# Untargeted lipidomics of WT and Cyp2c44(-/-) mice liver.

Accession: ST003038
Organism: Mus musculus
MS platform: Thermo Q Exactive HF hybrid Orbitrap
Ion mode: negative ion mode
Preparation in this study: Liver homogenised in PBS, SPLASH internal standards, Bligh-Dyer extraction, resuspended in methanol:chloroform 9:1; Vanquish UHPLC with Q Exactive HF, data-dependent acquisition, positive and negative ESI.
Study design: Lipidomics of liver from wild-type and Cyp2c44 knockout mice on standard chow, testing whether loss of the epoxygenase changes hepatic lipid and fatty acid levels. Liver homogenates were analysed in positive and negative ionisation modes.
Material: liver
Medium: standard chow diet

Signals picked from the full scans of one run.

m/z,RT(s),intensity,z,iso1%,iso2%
1211.7524,533,3.0e5,-,-,-
1568.1638,533,2.6e5,1,88,-
509.4943,533,2.5e5,-,-,-
1533.0993,533,2.1e5,-,-,-
1500.1083,533,1.7e5,-,-,-
772.5643,533,1.7e5,-,-,-
828.5767,533,1.6e5,1,40,-
811.5326,533,1.5e5,-,-,-
852.5745,533,1.4e5,-,-,-
879.5950,533,1.1e5,-,-,-
802.5634,535,7.9e5,1,47,-
761.7038,535,5.0e5,1,58,-
1468.8913,535,4.9e5,-,-,-
622.5415,535,4.7e5,-,-,-
628.5521,535,4.2e5,1,46,-
1530.1437,535,4.1e5,1,98,-
1588.1512,535,2.9e5,-,-,-
619.6031,535,2.4e5,-,-,-
747.6878,535,1.9e5,1,58,-
300.9586,535,1.9e5,-,-,-
941.6142,535,1.9e5,-,-,-
891.5920,535,1.6e5,-,-,-
649.6141,535,1.4e5,-,-,-
524.5136,535,1.2e5,-,-,-
661.5048,535,1.1e5,-,-,-
707.6560,535,1.0e5,-,-,-
718.6811,535,1.0e5,-,-,-
677.6457,536,8.8e5,1,47,-
208.1530,536,6.8e5,-,-,-
1556.1643,536,6.5e5,1,81,-
1582.1793,536,5.2e5,1,87,59
890.6314,536,4.2e5,-,-,-
208.1592,536,4.0e5,-,-,-
208.4037,536,3.3e5,-,-,-
786.6055,536,1.6e5,1,72,-
824.5818,536,1.6e5,-,-,-
674.5136,537,1.3e6,-,-,-
1451.1312,537,1.1e6,-,-,-
1594.2008,537,6.0e5,-,-,-
813.5867,537,5.1e5,1,35,-
900.5947,537,4.3e5,-,-,-
918.6591,537,2.0e5,-,-,-
1046.7258,537,1.3e5,1,85,-
865.5811,538,9.5e5,-,-,-
866.5885,538,9.4e5,1,51,-
783.5746,538,7.5e5,-,-,-
677.5331,538,3.5e5,-,-,-
1396.3496,538,3.5e5,1,112,-
834.5295,538,3.3e5,1,51,-
810.5310,538,3.2e5,-,-,-
649.6493,538,2.6e5,1,51,-
1477.1466,538,2.5e5,-,-,-
214.6568,538,1.8e5,-,-,-
861.6727,538,1.7e5,-,-,-
892.6452,539,8.7e5,1,60,-
693.5320,539,6.1e5,1,44,-
523.5099,539,4.0e5,-,-,-
1022.7258,539,3.1e5,1,63,-
769.6231,539,2.8e5,1,40,-
207.4122,539,2.6e5,-,-,-
1592.2427,539,2.5e5,-,-,-
776.7223,539,2.3e5,-,-,-
1559.1802,539,2.2e5,-,-,-
805.7252,539,2.0e5,1,74,-
451.4526,539,2.0e5,-,-,-
740.5228,539,1.7e5,-,-,-
787.7193,539,1.5e5,-,-,-
1162.7389,539,1.4e5,-,-,-
819.6190,539,1.4e5,-,-,-
207.6630,539,1.3e5,-,-,-
945.7046,539,1.2e5,-,-,-
1072.7380,540,9.2e5,1,77,-
1555.2179,540,6.6e5,1,78,-
731.6937,540,6.3e5,1,49,-
691.6607,540,5.7e5,1,58,-
749.7029,540,4.5e5,1,52,-
1213.7677,540,4.1e5,1,72,-
1553.2033,540,3.2e5,-,-,-
897.6359,540,2.6e5,-,-,-
207.4184,540,1.4e5,-,-,-
885.6406,541,1.1e6,1,32,-
1529.2034,541,1.0e6,1,99,49
1482.9029,541,9.5e5,1,95,37
743.6018,541,5.1e5,-,-,-
200.9084,541,3.5e5,-,-,-
1517.1366,541,3.2e5,1,56,-
871.6174,541,3.0e5,-,-,-
866.6291,541,2.9e5,-,-,-
1537.2067,541,1.8e5,-,-,-
745.7083,543,1.4e6,1,57,-
733.7087,543,1.4e6,1,52,21
747.7239,543,1.3e6,1,44,29
1470.3688,543,1.1e6,1,121,95
934.6553,543,6.9e5,-,-,-
1263.8329,543,5.6e5,1,80,-
714.5439,543,5.4e5,1,36,-
894.6599,543,5.1e5,1,50,-
826.6420,543,5.1e5,1,49,-
763.7192,543,5.1e5,1,49,-
777.7342,543,3.7e5,1,49,-
